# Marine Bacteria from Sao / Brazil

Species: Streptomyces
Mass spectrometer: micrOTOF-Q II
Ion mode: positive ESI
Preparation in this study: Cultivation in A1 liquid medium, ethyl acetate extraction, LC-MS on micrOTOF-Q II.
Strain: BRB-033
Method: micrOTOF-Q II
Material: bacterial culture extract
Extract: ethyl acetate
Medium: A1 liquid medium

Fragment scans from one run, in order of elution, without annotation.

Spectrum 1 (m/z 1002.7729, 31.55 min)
1002.7667 999
969.8004 22
850.9100 18
807.5301 18
789.6873 18
645.6362 43
626.4009 18
617.3967 19
550.0385 19
448.3253 18
445.1206 18
372.0825 23
356.0926 20
354.2068 18
341.3266 41
325.7142 18
271.2243 27
227.2002 28
117.0920 51
113.0907 17
111.1000 20
99.0429 18

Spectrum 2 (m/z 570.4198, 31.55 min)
570.4157 178
568.5759 120
568.3133 85
567.6098 86
556.4435 89
555.4304 274
553.4178 63
429.2902 63
421.3225 55
371.2258 180
364.2873 67
363.2869 81
359.2037 82
306.2508 155
305.2454 999
301.2567 65
291.2214 57
281.1746 106
121.0605 81
107.0537 68
105.0632 82
101.0559 139

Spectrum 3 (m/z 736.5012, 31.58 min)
736.5032 999
734.8292 20
734.5589 62
733.8224 44
733.5322 47
526.3837 15
525.3732 59
483.3008 18
482.2561 21
427.4063 29
399.2429 28
369.3651 23
341.3346 21
331.2679 20
325.7475 15
313.2242 22
311.3252 17
309.2818 55
111.0761 15
101.0645 26
95.0788 20
91.0490 20

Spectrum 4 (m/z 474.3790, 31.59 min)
472.3783 352
459.2782 110
457.3328 93
375.2770 42
335.1183 70
334.1236 104
309.2758 237
308.2787 92
307.2643 999
292.0624 52
291.2172 42
274.1673 46
121.0913 46
109.0992 66
95.0823 60

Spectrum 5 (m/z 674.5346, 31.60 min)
672.5045 642
659.5015 353
658.4902 404
657.5049 799
465.3717 635
460.3290 241
459.2711 330
415.2460 245
407.3229 340
369.3726 999
369.2287 241
367.2204 306
349.2740 530
349.1839 255
325.2048 754
312.3079 296
311.3237 316
305.2449 727
303.1964 347
269.2529 262
267.1632 377
117.0859 326

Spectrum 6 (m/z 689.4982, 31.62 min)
687.5524 999
686.5378 732
644.8622 424
636.4040 651
635.3993 410
540.4186 329
503.3144 403
481.3528 424
461.3104 400
442.3259 390
441.3164 390
363.7896 430
357.3432 762
355.2328 339
353.2211 596
341.7636 539
313.3016 817
309.2038 369
291.2218 576
143.1062 332
133.0872 417
117.0886 386

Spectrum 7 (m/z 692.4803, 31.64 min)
692.4717 999
690.5040 110
689.5447 82
679.4869 74
677.4667 51
569.3491 44
484.2569 44
481.3511 87
424.1324 114
369.3723 56
355.2221 103
337.2096 46
335.2574 74
333.2619 42
311.3090 48
309.2704 266
305.2463 61
291.2037 43
283.2761 48
119.0814 73
117.0906 61
91.0553 42

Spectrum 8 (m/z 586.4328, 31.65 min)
586.4389 999
584.5377 312
583.4363 147
573.3848 126
569.4429 166
533.2927 130
532.3106 143
520.4899 113
465.2957 115
461.3648 130
437.3039 122
420.3452 124
402.2336 124
371.2193 337
311.1985 254
291.2277 233
283.1655 128
277.2124 135
177.0968 122
163.0745 314
93.0687 113
91.0540 135

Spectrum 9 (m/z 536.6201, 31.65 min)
534.6001 999
534.3169 242
533.3628 89
519.3840 82
518.3354 81
517.2661 115
501.4247 130
480.1992 114
479.1946 183
395.1826 82
390.1794 74
371.2480 90
367.3335 97
342.3083 75
323.2443 101
305.1425 81
299.3420 278
298.3371 488
289.1423 208
284.3317 408
283.2664 252
282.3142 99

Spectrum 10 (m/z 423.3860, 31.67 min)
421.3511 819
421.2734 502
407.3361 487
406.3082 180
405.3673 901
384.2904 234
379.3082 177
377.2913 348
373.3424 237
371.2487 240
368.1576 174
367.1442 999
349.2924 190
324.0889 149
293.1218 164
291.2548 171
230.8783 152
121.0944 294
109.1042 439
107.0947 278
106.0746 174
95.0793 174

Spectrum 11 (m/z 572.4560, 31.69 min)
570.4387 45
569.4261 56
556.4323 101
555.4233 252
429.2768 95
371.2289 96
363.2918 135
319.2630 49
306.2487 167
305.2477 999
301.2572 49
283.2549 116
281.1759 53
119.0506 75
105.0676 54
101.0573 55

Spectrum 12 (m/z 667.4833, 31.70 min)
665.4581 999
659.4679 210
653.5271 137
547.3158 119
530.3270 115
502.4517 99
441.2675 97
397.3171 122
368.3658 94
367.3553 161
357.1496 198
353.2214 101
341.7802 146
341.3310 220
331.2555 101
313.3101 314
312.2825 99
311.2947 428
291.7378 97
283.2652 991
133.0875 271
117.1032 114

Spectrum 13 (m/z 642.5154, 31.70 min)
642.5060 999
640.5125 817
639.5132 273
627.4617 663
626.5330 230
625.4906 939
623.4870 211
564.3497 276
460.2713 216
459.2760 280
453.4090 187
451.3569 194
415.2453 608
371.3354 278
371.2352 175
343.3223 194
286.1676 192
284.2681 196
143.1020 187
133.0847 263
121.0640 288
99.0764 172

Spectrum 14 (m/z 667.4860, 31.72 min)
665.4521 999
658.9730 278
635.3845 138
452.3401 122
397.2401 138
367.3616 156
364.2891 134
357.3331 307
353.2187 156
335.1573 124
327.2134 182
322.2373 151
313.3043 457
312.2973 280
311.2923 767
309.1872 150
295.6881 186
289.2311 221
283.2626 513
265.1640 239
133.0842 229
117.0916 170

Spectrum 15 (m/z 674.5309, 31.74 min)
672.5424 419
661.4437 199
658.5026 288
657.4918 999
641.4238 426
523.3893 332
465.3532 559
455.3342 532
431.2325 504
407.3166 367
373.1855 321
369.3582 175
349.2787 402
325.1996 543
311.3135 165
311.1905 310
305.2502 207
291.2214 337
270.2505 279
269.2498 881
267.1545 463
119.0821 164

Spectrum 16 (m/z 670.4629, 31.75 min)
668.6191 999
668.4580 86
657.4998 105
656.5112 81
653.5135 82
637.4476 101
539.4244 82
465.3604 96
459.2784 119
419.2249 124
363.7915 80
358.3315 94
357.3272 133
329.2058 82
325.2039 88
312.3026 196
311.2923 422
291.2260 82
287.1457 96
283.2640 571
265.1587 94
117.0923 134

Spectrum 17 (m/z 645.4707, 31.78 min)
645.4756 999
643.5219 326
637.4522 202
627.4796 223
595.4736 216
495.3703 195
441.2855 202
357.3419 314
353.2110 214
349.2615 242
335.2658 255
314.3246 168
313.3037 393
311.1904 588
309.1878 236
297.2760 159
291.2288 408
287.2322 168
269.2499 266
265.1711 183
133.0834 483
91.0541 331

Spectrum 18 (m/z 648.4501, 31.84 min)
648.4456 999
646.4885 39
645.4590 42
637.4484 23
495.3581 39
451.3209 26
437.3238 83
377.2093 31
357.3262 43
331.2710 38
313.3062 24
312.1814 62
311.1866 245
309.2787 57
293.1731 62
292.2334 76
291.2288 235
287.2234 35
133.0840 76
121.0698 42
117.0922 42
91.0515 24

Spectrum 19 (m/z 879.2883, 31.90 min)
475.0995 81
474.1060 204
473.1011 999
472.1053 216
471.1037 373
116.0523 72

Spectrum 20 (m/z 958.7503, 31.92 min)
958.7420 999
782.0012 255
641.1805 176
545.3936 180
440.8662 185
399.3814 172
396.1142 163
383.2543 207
370.3726 233
359.3047 211
357.7646 180
342.3348 172
341.3315 216
309.2824 224
302.1380 220
301.2867 242
295.2192 163
291.2227 180
117.0984 194
115.0764 167
111.1050 242
97.0844 163

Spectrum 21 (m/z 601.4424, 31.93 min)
599.4436 999
598.6037 319
592.9310 312
584.4370 402
583.4304 510
547.2180 454
472.0947 323
453.3383 360
439.3717 413
416.2437 390
415.2478 462
375.3341 360
335.2522 968
333.1766 372
331.2557 319
313.3044 653
313.1803 338
309.2792 905
305.2494 319
301.2677 372
287.2355 323
133.0838 510

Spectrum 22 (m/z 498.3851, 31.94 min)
496.4801 999
495.5446 515
481.3343 167
480.4735 301
480.3764 183
479.4566 161
461.3835 159
457.3174 211
452.3170 186
445.3886 224
445.1992 274
442.1828 194
441.1985 356
363.3080 443
354.3206 161
331.1504 161
302.2636 192
284.2422 222
283.1659 506
163.0745 186
107.0839 216
91.0560 219

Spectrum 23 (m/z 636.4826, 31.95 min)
634.4648 477
633.4527 181
619.5391 172
617.4325 228
616.4963 201
615.4931 220
567.2906 165
495.3878 147
484.3674 160
440.3158 160
408.3075 169
407.3076 476
367.2634 155
351.2495 193
335.1645 157
311.2903 999
291.2137 544
283.2632 740
130.1543 275
117.0914 290
109.1018 201
101.0685 191

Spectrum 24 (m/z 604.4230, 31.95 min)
604.4189 999
602.5126 256
601.4803 164
589.5062 190
451.3557 140
371.2167 145
357.3434 106
336.2618 121
335.2565 280
313.3057 138
311.1791 90
309.2716 406
309.1863 103
291.2343 154
287.2388 258
284.1695 95
267.1566 127
133.0846 168
121.0602 168
119.0762 113
115.0699 102
91.0527 173

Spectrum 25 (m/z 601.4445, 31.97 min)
599.4727 242
584.4670 234
547.3212 215
472.2908 220
415.2580 338
397.2440 283
375.3287 254
371.2337 379
357.3439 721
353.2230 535
328.2146 268
314.3120 234
313.3085 999
309.2812 796
291.2314 389
283.1818 220
265.1591 280
177.0846 228
133.0899 455
131.0741 220
121.0646 247
117.0851 379

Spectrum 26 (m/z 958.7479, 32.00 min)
799.0090 741
764.7202 564
594.5215 628
565.4344 628
558.4775 644
458.2809 660
450.5381 999
353.2174 677
342.3396 950
341.3973 660
328.0558 564
317.2513 757
311.3334 564
307.2451 548
283.3072 837
276.7278 677
271.2242 644
227.2619 805
113.1273 612
111.1170 789
107.0866 612
97.0694 854

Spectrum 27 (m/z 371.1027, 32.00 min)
369.4106 999
369.3100 500
368.4214 367
355.2290 117
355.0895 103
354.3252 125
353.2130 96
337.1766 67
318.3086 79
310.1091 82
300.2419 69
285.1704 60
283.2548 89
273.2242 74
268.1109 129
259.1035 63
243.0649 62
129.0602 89
110.0532 72
107.0670 82
106.0694 63
105.0682 176

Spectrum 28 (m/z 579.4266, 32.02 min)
577.4051 999
561.5372 188
547.3342 133
545.5006 203
521.2501 129
485.2935 393
421.2352 120
397.2360 163
390.0159 127
377.2117 139
371.1536 135
369.3567 148
367.3542 148
357.3463 395
353.2197 224
327.2052 201
314.3151 150
313.3167 480
309.1971 218
283.2642 216
133.0881 302
111.1156 165

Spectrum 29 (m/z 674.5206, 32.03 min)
674.5148 999
672.5116 199
671.4993 70
659.5211 67
658.4944 325
657.4904 655
466.3637 95
465.3538 239
459.2765 78
407.3201 114
369.3761 80
349.2750 324
325.1994 229
311.3368 99
305.2383 90
292.2543 75
291.2247 450
281.1703 154
267.1499 102
261.2273 73
107.0513 84
95.0753 72

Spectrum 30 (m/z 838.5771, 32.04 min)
838.5840 999
803.7025 302
524.3668 314
479.0914 339
465.3219 333
463.3599 308
459.8503 421
407.3040 276
399.4066 276
396.2861 302
389.2328 308
377.1483 320
373.2833 283
369.3794 408
358.2581 339
357.2659 270
298.7340 276
261.1716 289
133.0766 276
115.0714 302
107.0829 327
101.0558 283
